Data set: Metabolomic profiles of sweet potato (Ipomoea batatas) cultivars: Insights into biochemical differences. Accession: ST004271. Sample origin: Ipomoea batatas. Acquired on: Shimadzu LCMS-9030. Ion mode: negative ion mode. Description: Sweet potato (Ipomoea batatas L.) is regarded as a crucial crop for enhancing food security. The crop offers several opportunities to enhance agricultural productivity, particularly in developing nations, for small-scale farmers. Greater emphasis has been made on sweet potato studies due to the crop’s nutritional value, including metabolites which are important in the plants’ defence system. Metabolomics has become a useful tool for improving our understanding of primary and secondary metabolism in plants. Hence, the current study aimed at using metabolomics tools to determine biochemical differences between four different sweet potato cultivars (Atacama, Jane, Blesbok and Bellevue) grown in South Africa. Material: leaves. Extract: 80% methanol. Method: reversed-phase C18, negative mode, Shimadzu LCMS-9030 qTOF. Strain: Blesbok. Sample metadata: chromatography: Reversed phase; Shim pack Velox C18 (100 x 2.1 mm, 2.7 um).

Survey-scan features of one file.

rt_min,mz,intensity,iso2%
7.64,555.8331,1.6e3,-
7.64,651.2476,1.3e3,-
7.64,482.9528,1.2e3,-
7.64,481.2155,2.1e3,-
7.64,445.4691,1.2e3,-
7.65,481.9160,1.7e3,-
7.65,484.1772,1.6e3,-
7.65,483.7012,1.4e3,-
7.65,484.6357,1.2e3,-
7.65,484.4411,1.1e3,-
7.65,483.4857,1.1e3,-
7.65,481.0782,1.2e3,-
7.65,445.6806,1.1e3,-
7.65,483.8837,1.1e3,-
7.66,483.6520,2.0e3,-
7.66,482.9210,1.9e3,-
7.66,555.8786,1.7e3,-
7.66,556.5192,1.5e3,-
7.66,484.7208,1.3e3,-
7.66,483.5151,1.2e3,-
7.66,484.6122,1.0e3,-
7.66,582.4460,1.5e3,-
7.66,484.8004,1.5e3,-
7.66,485.1509,1.1e3,-
7.66,484.0880,1.1e3,-
7.66,556.0714,1.0e3,-
7.66,555.0824,1.5e3,-
7.66,445.3370,1.3e3,-
7.66,484.6933,1.3e3,-
7.66,951.4968,1.2e3,-
7.66,485.0022,9.7e2,-
7.66,582.8242,9.3e2,-
7.67,585.2016,2.7e3,-
7.67,484.1477,1.9e3,-
7.67,483.9822,1.6e3,-
7.67,484.7719,1.3e3,-
7.67,483.9309,1.2e3,-
7.67,484.8732,1.2e3,-
7.67,566.1952,1.1e3,-
7.67,619.2477,1.1e3,-
7.67,582.4070,1.1e3,-
7.67,555.6558,1.0e3,-
7.67,483.7278,1.8e3,-
7.67,556.4059,1.7e3,-
7.67,555.3997,1.5e3,-
7.67,484.1093,1.3e3,-
7.67,482.0127,2.5e3,-
7.67,483.8585,2.4e3,-
7.67,552.2645,2.0e3,-
7.67,581.4324,1.9e3,-
7.67,483.7551,1.7e3,-
7.67,556.0537,1.4e3,-
7.67,484.6641,1.3e3,-
7.67,555.6077,9.7e2,-
7.68,445.3679,3.6e3,-
7.68,572.2931,2.7e3,-
7.68,989.5351,2.3e3,-
7.68,581.4155,1.7e3,-
7.68,582.0010,1.6e3,-
7.68,484.8213,1.2e3,-
7.68,483.6022,1.1e3,-
7.68,484.7457,9.6e2,-
7.68,484.4165,2.6e3,-
7.68,481.8663,1.9e3,-
7.68,483.7829,1.8e3,-
7.68,484.0402,1.6e3,-
7.68,483.6784,1.5e3,-
7.68,482.0412,1.4e3,-
7.68,581.7129,9.8e2,-
7.68,485.2297,9.3e2,-
7.69,556.4106,2.3e3,-
7.69,483.6244,1.6e3,-
7.69,483.9070,1.5e3,-
7.69,556.8600,9.2e2,-
7.69,483.8095,1.7e3,-
7.69,482.2220,1.3e3,-
7.69,482.4911,1.1e3,-
7.69,582.5820,1.1e3,-
7.69,581.6869,1.0e3,-
7.69,555.8733,9.4e2,-
7.69,556.5024,9.4e2,-
7.69,582.6197,9.3e2,-
7.69,581.5651,1.2e3,-
7.69,582.0519,1.2e3,-
7.69,556.1108,9.8e2,-
7.70,484.3889,1.9e3,-
7.70,555.1064,1.4e3,-
7.70,484.5850,1.2e3,-
7.70,482.0877,1.1e3,-
7.70,582.1033,9.2e2,-
7.70,585.3069,1.2e3,-
7.70,482.1534,2.3e3,-
7.70,582.9706,9.7e2,-
7.70,581.5916,9.3e2,-
7.71,582.4322,2.6e3,-
7.71,481.9371,2.1e3,-
7.71,583.4537,1.6e3,-
7.71,837.4856,9.6e2,-
7.71,481.6009,1.4e3,-
7.71,581.5339,1.0e3,-
